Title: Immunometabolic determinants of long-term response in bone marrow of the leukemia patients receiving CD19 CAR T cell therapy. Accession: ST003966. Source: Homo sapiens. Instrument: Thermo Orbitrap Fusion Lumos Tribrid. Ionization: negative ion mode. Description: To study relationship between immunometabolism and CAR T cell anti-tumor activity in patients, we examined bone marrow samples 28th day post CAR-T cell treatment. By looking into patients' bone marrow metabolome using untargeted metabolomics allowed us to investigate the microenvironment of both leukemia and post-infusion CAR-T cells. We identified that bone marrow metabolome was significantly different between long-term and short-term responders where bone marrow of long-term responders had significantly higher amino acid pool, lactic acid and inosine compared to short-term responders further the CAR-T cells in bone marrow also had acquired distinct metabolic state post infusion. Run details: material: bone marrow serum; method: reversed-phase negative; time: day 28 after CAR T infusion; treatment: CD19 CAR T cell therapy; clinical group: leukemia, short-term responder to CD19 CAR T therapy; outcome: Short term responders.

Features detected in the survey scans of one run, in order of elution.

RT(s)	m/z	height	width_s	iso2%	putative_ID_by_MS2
60	536.884	1.5e7	4	8
60	180.973	1.2e7	6	-
60	468.897	1.0e7	4	8
60	400.910	4.5e6	5	-
60	332.922	2.5e6	5	-
61	578.869	2.0e7	2	-
61	646.857	1.6e7	2	-
61	714.844	1.3e7	2	-
61	782.831	1.1e7	2	-
61	580.866	6.3e6	2	-
61	719.859	4.7e6	2	-
61	716.842	4.4e6	3	-
61	753.852	4.2e6	2	-
61	787.846	3.7e6	2	-
61	784.829	3.2e6	2	-
61	651.871	3.0e6	2	-
61	852.817	2.5e6	3	-
61	816.825	2.2e6	2	-
61	986.793	2.2e6	2	-
61	756.823	2.1e6	3	-
61	688.835	2.0e6	3	-
61	178.295	1.9e6	6	-
61	824.810	1.5e6	3	-
61	306.919	2.3e7	2	-
61	510.881	2.1e7	2	-
61	238.932	1.8e7	2	-
61	374.906	1.8e7	2	-
61	442.894	1.7e7	3	-
61	102.957	1.4e7	4	-
61	512.879	6.4e6	2	-
61	376.903	5.7e6	2	-
62	278.830	5.6e6	2	-
62	610.733	3.0e6	2	-
62	280.827	2.5e6	2	-
62	154.062	1.8e6	3	-
62	268.801	2.3e7	2	-
62	270.798	1.5e7	2	-
62	266.804	1.5e7	2	-
62	562.588	7.0e6	2	-
62	326.760	6.8e6	2	-
62	500.636	6.5e6	2	-
62	504.630	6.1e6	2	-
62	444.674	6.1e6	2	-
62	442.677	5.7e6	2	-
62	210.842	5.6e6	3	-
62	272.795	5.2e6	2	-
62	468.701	1.7e6	2	-
62	410.742	1.6e6	4	-
63	145.062	2.1e7	2	-	Glutamine, C5H10N2O3 [M-H]-
63	203.021	5.0e6	2	-
63	152.884	4.4e6	4	-
63	150.887	4.2e6	4	-
63	208.845	3.9e6	3	-
63	260.979	2.9e6	2	-
63	124.007	2.7e6	3	-
63	212.840	2.7e6	3	-
63	135.895	2.0e6	2	-
63	205.018	1.7e6	2	-
63	127.051	1.6e6	2	-
63	146.046	7.0e6	3	-	glutamic acid, C5H9NO4 [M-H]-
63	225.987	2.2e6	2	-
63	204.005	2.1e6	2	-
65	215.033	1.2e8	3	33
65	217.048	3.0e7	3	33
65	181.072	3.0e6	3	-
65	242.080	2.5e6	3	-	C7H17NO6P-
65	292.073	1.4e6	3	-
66	154.928	8.2e6	9	-
66	156.926	2.8e6	9	-
66	212.887	1.6e6	9	-
67	135.030	3.5e6	4	-
67	132.947	2.0e6	9	-
67	377.086	1.7e6	3	31
69	197.808	6.9e7	9	-
69	195.811	5.4e7	9	-
69	199.805	3.4e7	9	22
69	193.816	3.1e6	9	-
69	274.105	2.2e6	3	-	C10H16N3O6-
69	198.808	1.6e6	9	-
69	205.840	5.5e6	9	-
69	207.837	5.4e6	9	-
69	179.842	2.2e6	9	-
69	177.845	2.0e6	9	-
69	209.834	1.8e6	9	-
70	199.038	5.5e6	3	33
70	539.139	1.3e6	4	31
71	116.929	1.6e6	7	-
71	135.895	3.2e6	3	28
71	433.024	3.1e6	3	-
72	313.065	7.4e7	5	2
72	134.895	2.8e7	6	-
72	136.892	9.4e6	6	-
72	649.121	6.2e6	6	5
72	411.043	3.8e6	6	-
72	725.115	1.7e6	3	-
72	179.056	1.6e6	3	-
73	291.083	8.5e8	3	2
73	605.157	5.7e7	3	5	C20H30N4NaO16-
73	627.138	2.2e7	3	6
73	583.174	1.4e7	3	6	C20H31N4O16-
73	247.094	9.9e6	3	-
73	658.068	9.6e6	13	7
73	273.073	8.0e6	3	-	C10H13N2O7-
73	919.229	5.1e6	3	11
73	897.247	4.2e6	3	13
73	389.060	4.0e6	3	-
73	941.211	2.4e6	3	11
73	625.096	2.3e6	2	-
73	329.040	1.9e6	5	-
73	203.104	1.9e6	3	-
73	950.158	1.9e6	3	-
73	703.133	1.9e6	3	-
73	225.086	1.8e6	4	-
73	159.114	1.8e6	3	-
73	269.076	1.7e6	6	-
73	621.128	1.7e6	3	-
73	643.111	1.4e6	4	-
73	941.162	1.4e6	3	-
74	335.048	1.4e7	6	2
74	172.843	2.8e6	3	-
74	174.840	2.6e6	3	-
75	197.808	1.4e7	3	-
75	195.811	1.0e7	3	-
75	199.805	6.5e6	3	-
75	153.869	3.8e6	3	-
75	401.954	3.4e6	3	31
75	357.029	3.2e6	6	-
75	155.866	2.6e6	3	-
75	680.050	2.5e6	9	8
75	671.103	1.7e6	6	-
75	393.006	1.6e6	6	33
75	352.997	6.6e6	3	52
75	315.042	5.6e6	9	-
75	356.993	2.5e6	3	-
75	340.001	2.0e6	12	-
75	112.986	1.4e6	4	-
76	649.074	5.8e6	13	-
76	116.929	2.6e6	5	-
77	300.005	2.8e6	16	-
77	941.163	1.6e6	9	-
78	583.174	9.3e6	7	-	C20H31N4O16-
78	897.246	2.6e6	6	-
78	392.010	2.0e6	10	-
78	636.086	8.7e6	9	8
79	191.020	2.6e7	5	1
79	133.014	5.0e6	4	-	Malic acid, C4H6O5 [M-H]-
79	173.009	2.3e6	5	-
79	661.097	2.6e6	10	14
79	683.079	1.9e6	10	13
81	626.096	3.5e6	11	-
81	688.997	2.3e6	11	-
81	391.009	1.1e7	10	-
81	625.096	3.1e6	11	-
81	389.050	1.9e6	9	-
82	627.091	3.0e7	11	10
82	347.003	2.4e6	14	-
82	215.067	2.0e6	16	-
83	343.995	1.1e8	17	2
83	342.000	7.6e6	17	-
83	460.130	2.0e6	3	-
83	381.005	1.8e6	7	-
85	680.003	2.8e6	8	15
86	353.011	5.7e7	7	8
86	351.015	6.2e6	7	-
86	352.015	5.7e6	7	-
86	374.992	5.0e6	6	7
86	112.986	2.3e6	13	-
86	689.019	2.3e6	5	31
86	452.936	2.0e6	5	12
86	336.008	1.7e6	13	-
86	309.021	1.6e6	8	-
86	243.062	5.5e6	3	-	Pseudouridine, C9H12N2O6 [M-H]-
86	579.070	2.0e6	2	-
87	116.929	4.4e6	10	-
87	705.014	1.7e6	6	21
87	367.010	3.8e6	13	-
87	197.808	2.7e6	4	-
87	390.987	2.3e6	5	6
87	195.811	2.0e6	4	-
87	160.842	1.3e6	4	-
87	199.805	1.3e6	4	-
88	369.005	3.6e7	14	6
88	368.010	3.7e6	14	-
89	534.005	2.5e6	4	-
89	543.021	2.2e6	4	11
89	481.094	1.7e6	4	-
89	167.021	3.2e8	3	1	C5H3N4O3-
89	335.049	1.5e8	2	2	C10H7N8O6-
89	357.031	2.4e7	2	-	C10H6N8NaO6-
89	503.029	7.3e6	2	9
89	266.946	5.7e6	4	3
89	537.034	4.7e6	3	9
89	168.018	4.4e6	2	-
89	671.057	2.7e6	2	12
89	503.077	2.3e6	2	-
89	124.015	2.3e6	3	-
89	671.106	2.0e6	2	-
89	459.112	2.0e6	3	-
89	547.042	2.0e6	2	-
89	559.016	1.5e6	4	-
